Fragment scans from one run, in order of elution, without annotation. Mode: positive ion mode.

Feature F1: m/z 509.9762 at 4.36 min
(177.1129, 100) / (133.0839, 66) / (166.0870, 37) / (144.0766, 25) / (283.1701, 22) / (221.1400, 19) / (210.1133, 19) / (89.0619, 18) / (188.1024, 17) / (267.1593, 17) / (239.1481, 15) / (178.1153, 15) / (424.4745, 14) / (442.4807, 13) / (508.2758, 13) / (124.0777, 13) / (453.0832, 12) / (349.1819, 10)

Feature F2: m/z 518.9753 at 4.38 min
(133.0856, 100) / (233.0754, 56) / (177.1103, 50) / (247.0863, 26) / (309.1642, 26) / (89.0622, 23) / (87.0456, 22) / (102.0662, 19) / (517.2675, 18) / (291.1623, 16) / (166.0905, 15) / (307.1174, 14) / (146.0984, 13) / (283.1753, 13) / (188.1008, 12) / (437.2379, 12) / (499.2948, 12) / (221.1342, 11)

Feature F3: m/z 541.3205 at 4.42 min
(133.0867, 100) / (177.1117, 60) / (89.0584, 34) / (283.1758, 30) / (221.1373, 24) / (144.0772, 19) / (337.1096, 17) / (219.1180, 16) / (188.1001, 16) / (481.2586, 15) / (437.2245, 14) / (210.1175, 13) / (331.1604, 11) / (178.1134, 11) / (333.1662, 11) / (266.1686, 11) / (283.1247, 10) / (80.0559, 10)

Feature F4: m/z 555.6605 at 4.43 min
(177.1125, 100) / (133.0849, 86) / (89.0608, 44) / (221.1379, 44) / (188.1000, 32) / (283.1742, 28) / (265.1677, 26) / (102.0673, 24) / (166.0903, 18) / (233.0749, 17) / (134.0902, 17) / (175.0939, 15) / (239.1496, 15) / (144.0753, 15) / (553.2958, 14) / (305.1574, 13) / (309.1857, 13) / (347.1829, 13)

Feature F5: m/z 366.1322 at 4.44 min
(160.0411, 100) / (114.0371, 46) / (106.0682, 33) / (173.0701, 32) / (259.0767, 27) / (201.0667, 24) / (366.1361, 21) / (251.1197, 19) / (215.0274, 19) / (243.0964, 18) / (333.0880, 18) / (118.0659, 17) / (178.0860, 17) / (175.0896, 16) / (247.0824, 16) / (206.0793, 15) / (213.0673, 15) / (219.0043, 13)

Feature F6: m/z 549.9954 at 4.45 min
(337.1041, 100) / (338.1082, 37) / (233.0778, 14) / (133.0838, 10) / (339.1212, 5) / (309.1698, 4) / (87.0411, 4) / (325.0987, 4) / (475.1312, 4) / (251.0864, 4) / (335.2055, 3) / (234.0807, 3) / (367.9854, 3) / (526.9921, 3) / (177.1154, 3) / (161.0385, 3) / (426.0287, 3) / (438.4484, 3)

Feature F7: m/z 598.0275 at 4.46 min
(133.0854, 100) / (177.1113, 100) / (184.0740, 58) / (283.1747, 42) / (210.1151, 35) / (188.1012, 33) / (221.1374, 31) / (307.1690, 30) / (89.0584, 28) / (166.0891, 22) / (327.2043, 20) / (337.1008, 19) / (131.0699, 17) / (254.1383, 16) / (144.0783, 16) / (349.1781, 15) / (181.0840, 15) / (107.0511, 15)

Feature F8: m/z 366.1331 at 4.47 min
(366.1366, 100) / (142.0311, 77) / (146.0601, 76) / (163.1094, 69) / (202.1042, 69) / (201.0633, 67) / (184.0795, 64) / (347.0105, 64) / (348.0875, 63) / (259.0782, 63) / (305.1300, 60) / (309.0737, 56) / (143.0607, 56) / (160.0570, 55) / (285.0389, 53) / (210.1068, 49) / (226.1138, 49) / (126.0283, 44)

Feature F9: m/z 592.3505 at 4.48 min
(133.0851, 100) / (177.1119, 56) / (89.0587, 21) / (221.1363, 20) / (117.0893, 16) / (124.0812, 14) / (349.1822, 10) / (239.1486, 10) / (337.1006, 10) / (265.1645, 9) / (203.1310, 7) / (365.1342, 7) / (327.1912, 7) / (222.1383, 6) / (489.7416, 6) / (361.1788, 6) / (209.1039, 5) / (263.1202, 5)

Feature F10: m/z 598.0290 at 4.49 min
(133.0849, 100) / (177.1103, 53) / (184.0737, 32) / (89.0608, 26) / (221.1404, 19) / (188.1058, 16) / (309.1866, 16) / (155.0959, 14) / (283.1726, 13) / (133.0509, 12) / (391.1891, 11) / (327.1924, 11) / (166.0902, 10) / (144.0772, 9) / (195.1184, 9) / (232.1297, 8) / (90.0649, 8) / (331.1695, 8)

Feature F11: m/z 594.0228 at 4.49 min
(133.0858, 100) / (177.1116, 50) / (89.0609, 47) / (365.1324, 37) / (124.0776, 22) / (144.0768, 21) / (309.1897, 18) / (221.1358, 17) / (175.1008, 14) / (239.1685, 13) / (349.1788, 13) / (375.1911, 10) / (437.2343, 10) / (327.2089, 9) / (181.0841, 9) / (534.2734, 8) / (327.1444, 8) / (337.0993, 8)

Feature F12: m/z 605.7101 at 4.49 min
(133.0859, 100) / (177.1123, 66) / (365.1336, 41) / (221.1403, 39) / (337.1000, 38) / (481.2562, 22) / (89.0606, 20) / (239.1482, 18) / (124.0805, 17) / (327.1962, 17) / (291.1542, 16) / (283.1796, 16) / (210.1153, 16) / (188.0980, 15) / (476.1577, 15) / (261.1056, 15) / (591.3541, 14) / (584.6598, 13)

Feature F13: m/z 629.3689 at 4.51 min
(133.0865, 100) / (177.1113, 77) / (221.1374, 39) / (283.1757, 30) / (265.1678, 26) / (144.0741, 19) / (89.0592, 19) / (175.0936, 18) / (210.1131, 17) / (239.1430, 15) / (166.0936, 13) / (131.0689, 12) / (117.0892, 12) / (188.1030, 12) / (481.2637, 12) / (233.1387, 10) / (393.2075, 10) / (134.0947, 10)

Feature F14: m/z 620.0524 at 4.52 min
(133.0861, 100) / (177.1119, 83) / (89.0605, 44) / (221.1354, 29) / (338.1056, 20) / (337.1096, 20) / (283.1749, 20) / (265.1613, 19) / (144.0779, 15) / (134.0875, 14) / (175.0986, 13) / (199.1222, 12) / (155.0968, 11) / (365.1360, 11) / (617.2732, 11) / (335.1913, 11) / (178.1117, 10) / (327.2050, 10)

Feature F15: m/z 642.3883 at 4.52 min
(133.0854, 100) / (177.1120, 49) / (221.1395, 33) / (188.1016, 26) / (265.1603, 22) / (89.0621, 21) / (283.1749, 16) / (166.0873, 14) / (232.1309, 12) / (210.1149, 11) / (175.0958, 11) / (397.2452, 11) / (327.1987, 10) / (146.0926, 10) / (254.1394, 9) / (87.0423, 9) / (199.0992, 8) / (134.0883, 8)

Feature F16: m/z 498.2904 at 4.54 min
(133.0861, 100) / (177.1149, 59) / (283.1757, 37) / (166.0870, 35) / (265.1626, 20) / (175.0837, 17) / (221.1366, 15) / (305.1497, 15) / (239.1499, 14) / (89.0571, 14) / (437.2401, 13) / (240.1133, 13) / (155.0957, 11) / (102.0675, 11) / (287.1512, 11) / (271.1335, 11) / (110.0641, 10) / (347.1714, 9)

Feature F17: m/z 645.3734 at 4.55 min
(133.0851, 100) / (177.1117, 70) / (335.1794, 42) / (221.1366, 25) / (239.1470, 20) / (371.2220, 20) / (309.1827, 18) / (188.1049, 18) / (337.1021, 16) / (166.0867, 15) / (415.2451, 15) / (265.1635, 14) / (175.1006, 13) / (89.0590, 12) / (414.7705, 12) / (331.1505, 11) / (310.2435, 11) / (520.5439, 10)

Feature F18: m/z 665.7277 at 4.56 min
(133.0832, 100) / (177.1138, 58) / (89.0604, 49) / (221.1379, 23) / (134.0884, 19) / (151.0705, 18) / (178.1150, 17) / (243.1450, 16) / (283.1751, 15) / (261.1313, 15) / (147.0982, 14) / (125.0736, 13) / (117.0948, 13) / (229.1208, 13) / (320.6805, 13) / (359.8440, 13) / (337.0980, 13) / (249.1517, 12)

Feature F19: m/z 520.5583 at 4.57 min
(133.0863, 100) / (177.1125, 60) / (283.1743, 21) / (146.0947, 18) / (221.1375, 18) / (89.0585, 17) / (233.0775, 14) / (166.0874, 14) / (393.2060, 12) / (175.0896, 12) / (144.0784, 11) / (199.0915, 10) / (210.1120, 10) / (481.2543, 9) / (287.1502, 9) / (309.1644, 9) / (327.2009, 9) / (437.2404, 8)

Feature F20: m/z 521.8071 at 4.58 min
(133.0864, 100) / (177.1109, 81) / (221.1397, 24) / (89.0612, 21) / (283.1765, 21) / (131.0712, 15) / (519.2804, 12) / (309.1866, 11) / (210.1107, 11) / (166.0878, 10) / (287.1424, 9) / (520.2679, 9) / (481.2644, 9) / (337.1036, 8) / (451.4936, 8) / (239.1454, 7) / (265.1633, 7) / (520.0333, 7)

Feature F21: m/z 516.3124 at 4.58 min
(133.0865, 100) / (177.1125, 60) / (233.0767, 28) / (89.0586, 18) / (168.1061, 16) / (134.0884, 16) / (102.0673, 16) / (221.1405, 15) / (166.0881, 14) / (308.1539, 14) / (305.0985, 14) / (437.2332, 13) / (438.2211, 12) / (283.1747, 12) / (419.2409, 12) / (307.1455, 11) / (222.1487, 11) / (188.1060, 11)

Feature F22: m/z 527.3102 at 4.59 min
(133.0865, 100) / (177.1128, 68) / (283.1744, 27) / (89.0585, 20) / (221.1411, 20) / (175.0950, 17) / (233.0737, 14) / (124.0798, 12) / (131.0578, 12) / (239.1455, 11) / (349.1805, 10) / (285.0728, 10) / (188.1042, 10) / (393.2063, 9) / (87.0449, 9) / (137.0644, 7) / (195.1229, 7) / (525.2767, 7)

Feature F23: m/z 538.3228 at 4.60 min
(133.0862, 100) / (177.1110, 55) / (221.1380, 27) / (89.0608, 23) / (265.1599, 12) / (283.1776, 11) / (166.0882, 11) / (131.0694, 10) / (325.1908, 9) / (525.2932, 8) / (239.1469, 8) / (481.2524, 7) / (451.4754, 7) / (189.0940, 6) / (117.0916, 6) / (188.1034, 6) / (232.1251, 6) / (335.1367, 6)

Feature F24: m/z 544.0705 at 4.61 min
(337.1028, 100) / (133.0854, 82) / (177.1116, 47) / (283.1739, 24) / (89.0598, 22) / (233.0778, 17) / (221.1338, 15) / (178.1154, 12) / (338.1074, 11) / (134.0872, 11) / (335.1797, 9) / (166.0936, 9) / (188.1027, 8) / (393.2086, 8) / (349.1864, 8) / (239.1492, 7) / (284.1720, 7) / (175.0978, 7)

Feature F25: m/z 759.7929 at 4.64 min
(133.0841, 100) / (177.1117, 77) / (144.0751, 58) / (221.1387, 36) / (254.1398, 23) / (134.0887, 18) / (199.1219, 17) / (188.1033, 15) / (131.0643, 14) / (178.1111, 14) / (276.1510, 14) / (759.7820, 13) / (193.1207, 13) / (634.5443, 12) / (119.0932, 12) / (353.2351, 12) / (360.2180, 12) / (80.0551, 12)

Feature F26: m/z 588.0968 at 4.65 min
(133.0851, 100) / (177.1108, 60) / (89.0591, 28) / (221.1380, 25) / (283.1741, 18) / (188.1039, 10) / (134.0888, 8) / (102.0688, 8) / (166.0880, 7) / (232.1281, 7) / (265.1613, 7) / (219.1243, 7) / (144.0741, 7) / (124.0785, 7) / (178.1136, 7) / (210.1183, 7) / (175.0938, 7) / (243.1479, 6)

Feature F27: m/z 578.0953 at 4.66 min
(133.0852, 100) / (365.1325, 84) / (177.1117, 83) / (337.1054, 48) / (366.1377, 44) / (89.0604, 24) / (221.1362, 19) / (283.1706, 17) / (146.0969, 16) / (166.0881, 13) / (113.0572, 12) / (576.3147, 11) / (131.0735, 10) / (102.0675, 9) / (491.2647, 9) / (134.0934, 9) / (144.0749, 8) / (371.2096, 8)

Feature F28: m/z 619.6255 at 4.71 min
(133.0846, 100) / (177.1122, 53) / (89.0591, 14) / (283.1745, 12) / (175.0991, 11) / (124.0793, 11) / (210.1136, 10) / (221.1381, 10) / (239.1472, 10) / (265.1644, 9) / (337.1003, 9) / (178.1170, 9) / (131.0713, 7) / (135.1000, 6) / (284.1476, 6) / (327.1980, 6) / (284.1723, 6) / (407.0493, 5)

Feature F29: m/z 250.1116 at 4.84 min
(199.0427, 100) / (239.0777, 63) / (105.0345, 51) / (181.0333, 25) / (221.0673, 20) / (201.0426, 18) / (200.0486, 18) / (163.0751, 16) / (240.0735, 15) / (163.0241, 12) / (182.0332, 10) / (133.0362, 9) / (135.0478, 8) / (106.0368, 7) / (164.0222, 7) / (241.0721, 7) / (117.0388, 6) / (145.0105, 6)

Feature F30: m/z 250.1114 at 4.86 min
(199.0440, 100) / (105.0315, 78) / (239.0723, 35) / (221.0707, 23) / (200.0474, 18) / (135.0501, 16) / (181.0314, 12) / (163.0760, 11) / (241.0807, 10) / (201.0575, 9) / (203.0471, 9) / (240.0743, 8) / (201.0427, 8) / (215.0196, 7) / (99.0274, 7) / (183.0355, 7) / (106.0386, 6) / (123.1170, 6)

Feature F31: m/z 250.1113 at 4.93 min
(199.0450, 100) / (239.0748, 85) / (105.0323, 69) / (181.0362, 40) / (240.0768, 29) / (237.0588, 28) / (163.0737, 22) / (203.0546, 21) / (221.0674, 20) / (163.0243, 19) / (135.0512, 12) / (173.0224, 12) / (106.0366, 11) / (201.0402, 9) / (219.0493, 9) / (133.0331, 8) / (120.0162, 8) / (238.0621, 7)

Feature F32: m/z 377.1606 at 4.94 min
(258.0998, 100) / (295.0833, 60) / (215.0224, 43) / (313.0941, 39) / (197.0822, 33) / (277.0737, 22) / (197.0112, 21) / (179.0013, 15) / (105.0336, 12) / (209.0678, 12) / (233.0317, 7) / (296.0873, 7) / (206.0886, 7) / (191.0581, 7) / (160.9893, 6) / (145.0709, 6) / (255.0511, 5) / (173.0464, 5)

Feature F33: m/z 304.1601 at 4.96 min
(215.0230, 100) / (269.1060, 74) / (263.0787, 57) / (287.1147, 57) / (247.0814, 49) / (105.0346, 47) / (199.0445, 40) / (197.0117, 35) / (217.0743, 27) / (271.1195, 27) / (179.0001, 24) / (229.0704, 24) / (191.0590, 23) / (245.0704, 23) / (231.0904, 22) / (173.0493, 17) / (251.0962, 16) / (279.1037, 16)

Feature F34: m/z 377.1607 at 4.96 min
(258.1017, 100) / (223.0847, 67) / (295.0847, 63) / (313.0922, 44) / (197.0859, 30) / (277.0702, 20) / (219.0843, 19) / (105.0301, 17) / (296.0921, 17) / (263.0835, 16) / (205.0786, 16) / (215.0216, 15) / (319.0507, 14) / (281.0945, 13) / (360.0660, 13) / (197.0111, 13) / (160.9894, 12) / (241.0925, 12)

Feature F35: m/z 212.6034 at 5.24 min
(105.0323, 100) / (149.0577, 63) / (119.0851, 17) / (116.0029, 15) / (189.0624, 14) / (136.9202, 11) / (77.0370, 11) / (211.0387, 11) / (81.0313, 10) / (97.9943, 10) / (154.0644, 10) / (111.0810, 8) / (91.0509, 8) / (196.0841, 8) / (111.0424, 7) / (167.0615, 7) / (135.1049, 7) / (191.0191, 7)

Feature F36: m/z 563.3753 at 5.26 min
(563.3722, 100) / (561.3326, 4) / (561.3063, 4) / (337.1046, 4) / (285.1014, 3) / (263.1962, 3) / (543.3522, 3) / (281.0969, 3) / (356.1154, 3) / (325.2108, 3) / (227.9971, 2) / (153.8719, 2) / (353.2021, 2) / (267.0831, 2) / (133.0860, 2) / (221.1346, 2) / (243.1382, 2) / (125.0532, 2)

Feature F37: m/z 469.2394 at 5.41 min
(261.1073, 100) / (233.0763, 34) / (262.1123, 17) / (259.0933, 11) / (467.2303, 9) / (467.2582, 8) / (225.1155, 8) / (247.0952, 8) / (319.1118, 8) / (234.0725, 7) / (277.1754, 7) / (367.1776, 7) / (127.0746, 7) / (239.1134, 7) / (314.0533, 7) / (133.1078, 6) / (261.1947, 6) / (345.0002, 6)

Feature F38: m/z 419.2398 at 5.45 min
(419.2366, 100) / (149.0614, 13) / (125.0976, 11) / (105.0349, 11) / (149.0228, 9) / (333.1618, 8) / (417.2530, 8) / (294.9216, 7) / (242.1359, 7) / (349.1481, 7) / (249.1081, 7) / (247.1514, 7) / (197.0571, 7) / (361.2369, 6) / (172.0949, 6) / (109.1001, 6) / (130.0728, 6) / (144.1137, 6)

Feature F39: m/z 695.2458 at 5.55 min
(353.0989, 100) / (365.1341, 95) / (354.1042, 18) / (366.1384, 10) / (365.1955, 5) / (355.1108, 5) / (367.1070, 4) / (338.1006, 4) / (281.0166, 3) / (203.1045, 3) / (336.2217, 3) / (555.7557, 3) / (236.2101, 3) / (207.1270, 3) / (573.9571, 3) / (455.2044, 3) / (481.2197, 3) / (460.3499, 3)

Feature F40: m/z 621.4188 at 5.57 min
(621.4155, 100) / (353.1024, 10) / (354.1031, 3) / (338.1055, 2) / (293.1761, 2) / (146.0943, 2) / (619.3804, 2) / (365.1378, 2) / (261.1087, 2) / (332.1845, 2) / (415.0642, 2) / (558.7845, 2) / (269.1847, 2) / (327.1452, 2) / (347.2791, 2) / (227.1291, 1) / (185.1283, 1) / (124.0812, 1)

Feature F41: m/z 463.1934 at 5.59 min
(463.1922, 100) / (347.1113, 19) / (233.0751, 8) / (261.1070, 7) / (233.1492, 6) / (187.1113, 5) / (105.0331, 5) / (200.9886, 5) / (186.9182, 5) / (202.1018, 5) / (378.1353, 4) / (341.1539, 4) / (348.1154, 4) / (423.0531, 4) / (461.2789, 4) / (460.3697, 4) / (212.1137, 4) / (321.1269, 4)

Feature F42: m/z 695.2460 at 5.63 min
(365.1332, 100) / (353.0977, 92) / (354.0984, 23) / (367.1177, 16) / (366.1427, 14) / (369.0930, 9) / (137.0954, 7) / (279.1602, 6) / (679.3932, 6) / (400.6787, 5) / (165.0773, 5) / (247.0894, 5) / (123.0409, 5) / (433.0701, 5) / (573.9843, 5) / (280.2346, 4) / (363.1375, 4) / (493.1072, 4)

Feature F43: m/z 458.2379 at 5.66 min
(149.0602, 100) / (105.0325, 33) / (163.0740, 22) / (127.0761, 20) / (233.0743, 19) / (265.1412, 13) / (161.0116, 11) / (294.1410, 11) / (143.1126, 11) / (199.0998, 11) / (121.0990, 10) / (246.9114, 10) / (134.0895, 9) / (247.2024, 9) / (109.1018, 9) / (232.0725, 9) / (318.1483, 9) / (279.1382, 9)

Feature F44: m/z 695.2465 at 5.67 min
(353.0977, 100) / (365.1360, 89) / (366.1539, 20) / (369.0877, 19) / (680.4197, 18) / (354.0970, 18) / (233.0739, 16) / (131.0855, 15) / (500.7428, 13) / (171.1055, 12) / (666.3879, 11) / (245.1895, 11) / (191.0295, 10) / (262.1232, 10) / (123.0818, 10) / (235.1795, 10) / (81.0331, 10) / (351.2630, 10)

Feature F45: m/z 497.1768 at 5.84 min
(497.1802, 100) / (261.1087, 50) / (233.0784, 17) / (262.1089, 13) / (381.0991, 10) / (277.0645, 9) / (97.1008, 6) / (495.3097, 6) / (394.2119, 6) / (167.1062, 6) / (125.0952, 6) / (321.0388, 5) / (226.1579, 5) / (355.2291, 5) / (495.2545, 5) / (251.1608, 5) / (376.4172, 5) / (133.0866, 5)

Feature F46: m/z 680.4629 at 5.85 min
(680.4639, 100) / (337.1047, 47) / (365.1326, 37) / (366.1364, 13) / (338.1025, 9) / (583.3019, 8) / (677.3620, 6) / (371.1029, 5) / (347.1819, 5) / (486.5576, 4) / (526.2736, 4) / (210.9034, 4) / (227.1036, 4) / (302.1920, 4) / (369.2580, 4) / (337.1951, 4) / (245.1351, 4) / (369.0961, 4)

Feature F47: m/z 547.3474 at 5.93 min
(337.1037, 100) / (189.1134, 23) / (338.1060, 23) / (335.0876, 15) / (233.0710, 14) / (335.2168, 13) / (387.2336, 12) / (545.3297, 10) / (121.0987, 9) / (359.2399, 9) / (307.1502, 8) / (545.3661, 8) / (369.2291, 8) / (171.0954, 8) / (303.1172, 7) / (217.1404, 6) / (544.3583, 6) / (440.9921, 6)

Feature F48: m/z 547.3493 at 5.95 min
(337.1032, 100) / (307.0912, 87) / (338.1040, 24) / (261.1083, 21) / (387.2392, 14) / (308.0928, 13) / (335.0855, 12) / (249.1494, 11) / (143.1047, 10) / (233.0723, 10) / (129.0714, 9) / (125.0927, 8) / (545.3781, 8) / (95.0537, 8) / (545.3373, 8) / (339.1245, 8) / (369.2067, 7) / (193.1212, 7)

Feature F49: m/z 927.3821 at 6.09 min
(927.3821, 100) / (923.0152, 19) / (867.3690, 11) / (868.3640, 8) / (924.0165, 7) / (807.3384, 5) / (808.3535, 3) / (145.1004, 3) / (260.1461, 2) / (306.1978, 2) / (149.0601, 2) / (869.3746, 2) / (366.2032, 2) / (586.5868, 2) / (333.2054, 2) / (135.0865, 2) / (922.0417, 2) / (393.7255, 2)

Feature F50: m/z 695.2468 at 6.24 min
(381.1288, 100) / (382.1329, 30) / (337.1040, 17) / (335.2161, 6) / (338.1014, 4) / (383.1365, 4) / (395.1501, 3) / (337.2419, 3) / (341.1904, 2) / (693.3549, 2) / (365.1311, 2)

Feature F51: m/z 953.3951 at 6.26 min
(953.3973, 100) / (635.3721, 16) / (261.1131, 12) / (564.7786, 9) / (251.1380, 9) / (587.3643, 9) / (511.3009, 8) / (894.3744, 8) / (298.1856, 8) / (404.1131, 8) / (687.4429, 8) / (342.1976, 8) / (113.0997, 8) / (205.0911, 8) / (131.0861, 7) / (184.0786, 7) / (193.1196, 7) / (758.0709, 7)

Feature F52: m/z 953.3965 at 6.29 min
(953.3971, 100) / (267.1550, 11) / (833.3472, 11) / (439.7608, 10) / (452.2406, 10) / (233.0815, 10) / (193.1271, 10) / (461.3258, 10) / (366.1964, 9) / (261.1024, 9) / (571.6589, 9) / (280.8965, 9) / (338.1036, 9) / (379.2161, 9) / (396.3202, 9) / (822.4019, 9) / (384.1620, 9) / (699.4080, 9)

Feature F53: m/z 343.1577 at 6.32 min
(190.9523, 100) / (174.9779, 50) / (105.0340, 35) / (209.1745, 34) / (208.9606, 25) / (343.1615, 20) / (136.9207, 19) / (172.9473, 17) / (163.0746, 16) / (226.1578, 12) / (247.1924, 11) / (289.1335, 11) / (77.0106, 11) / (325.1415, 11) / (158.9776, 11) / (97.0117, 11) / (154.9299, 11) / (156.9715, 10)

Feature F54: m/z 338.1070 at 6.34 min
(149.0586, 100) / (338.1075, 85) / (215.0259, 65) / (219.0145, 62) / (164.9830, 58) / (106.0352, 55) / (182.9911, 48) / (119.0186, 47) / (105.0336, 46) / (172.9432, 41) / (249.0479, 38) / (123.0712, 34) / (200.9992, 32) / (185.0664, 31) / (190.9543, 30) / (103.0537, 29) / (165.9987, 29) / (136.9236, 28)

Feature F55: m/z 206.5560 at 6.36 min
(105.0327, 100) / (179.0011, 67) / (197.0122, 60) / (184.0016, 48) / (202.0141, 45) / (160.9890, 37) / (198.0146, 17) / (194.1273, 13) / (185.0111, 9) / (173.0183, 9) / (173.0600, 9) / (106.0610, 8) / (148.9836, 8) / (165.1088, 8) / (199.0452, 8) / (203.0136, 8) / (125.0639, 7) / (162.1028, 7)

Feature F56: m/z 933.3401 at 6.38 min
(619.2236, 100) / (620.2267, 31) / (637.2328, 18) / (621.2241, 10) / (638.2366, 5) / (669.3339, 3) / (469.0486, 3) / (622.2260, 2)

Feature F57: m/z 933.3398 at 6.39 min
(619.2229, 100) / (620.2248, 31) / (637.2346, 15) / (621.2213, 11) / (638.2375, 7) / (669.3315, 5) / (469.0470, 2) / (622.2256, 2) / (639.2361, 2)

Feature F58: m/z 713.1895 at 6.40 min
(399.0736, 100) / (417.0841, 62) / (400.0771, 21) / (418.0901, 11) / (371.0797, 8) / (337.1028, 7) / (411.0555, 7) / (420.0616, 6) / (389.0900, 5) / (285.0647, 4) / (419.0910, 4) / (338.1108, 3) / (402.0546, 3) / (149.0621, 3) / (401.0797, 3) / (417.0317, 3) / (451.0317, 2)

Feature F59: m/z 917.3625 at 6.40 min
(621.2569, 100) / (603.2460, 63) / (622.2599, 39) / (604.2509, 22) / (623.2551, 19) / (605.2479, 11) / (453.0670, 6) / (605.3879, 6) / (624.2531, 6) / (606.2475, 4) / (653.3498, 3) / (435.0624, 3) / (627.0666, 3) / (621.3264, 2) / (358.2531, 2) / (607.2460, 2) / (622.1926, 2) / (425.3376, 2)

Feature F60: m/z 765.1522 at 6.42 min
(469.0456, 100) / (451.0350, 41) / (470.0482, 23) / (452.0363, 10) / (471.0442, 8) / (337.0993, 4) / (453.0319, 4) / (389.0876, 3) / (472.0483, 3) / (371.0785, 2)

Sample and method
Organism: Homo sapiens
Instrument: maXis
Study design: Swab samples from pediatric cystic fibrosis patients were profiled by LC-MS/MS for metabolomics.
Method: maXis LC-MS/MS
Clinical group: pediatric cystic fibrosis
Data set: Pediatric CF samples
